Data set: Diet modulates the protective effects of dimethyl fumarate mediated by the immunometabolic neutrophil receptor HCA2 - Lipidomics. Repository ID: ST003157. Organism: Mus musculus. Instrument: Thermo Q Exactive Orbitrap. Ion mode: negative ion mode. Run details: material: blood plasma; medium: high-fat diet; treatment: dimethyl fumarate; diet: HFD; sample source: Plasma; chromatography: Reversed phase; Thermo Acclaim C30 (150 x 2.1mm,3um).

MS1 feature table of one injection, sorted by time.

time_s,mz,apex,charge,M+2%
351,520.911,1.4e5,-,-
351,368.242,1.3e5,-,-
351,413.222,1.1e5,-,-
351,525.393,1.0e5,-,-
351,459.328,9.6e4,-,-
351,656.887,8.0e4,-,-
351,300.005,6.8e4,-,-
352,1342.749,4.0e5,1,25
352,650.440,3.4e5,-,-
352,717.520,3.2e5,-,-
352,361.163,2.5e5,-,-
352,378.154,1.1e5,-,-
352,452.923,6.1e4,-,-
355,881.521,7.5e4,-,-
357,624.426,6.6e5,1,-
357,564.405,5.1e5,1,7
357,692.414,8.3e4,-,-
357,760.402,7.5e4,1,-
357,593.407,3.7e4,-,-
359,964.365,3.5e4,-,-
361,786.511,4.7e4,1,-
363,1368.767,1.4e5,1,40
363,606.386,3.7e4,1,-
363,1436.754,3.3e4,1,-
364,490.358,6.0e4,1,-
364,866.558,4.5e4,1,-
364,536.390,4.0e4,1,-
366,573.454,1.8e5,1,-
366,655.424,1.5e5,1,10
366,806.564,4.9e4,1,-
366,595.436,4.4e4,-,-
366,1253.775,4.1e4,1,37
366,676.458,3.2e4,1,-
366,1270.765,3.2e4,1,-
367,590.447,2.6e5,1,6
367,560.437,1.7e5,1,-
367,640.370,3.7e4,1,-
369,842.558,1.4e5,1,-
371,780.548,2.1e5,1,10
371,841.505,8.0e4,1,15
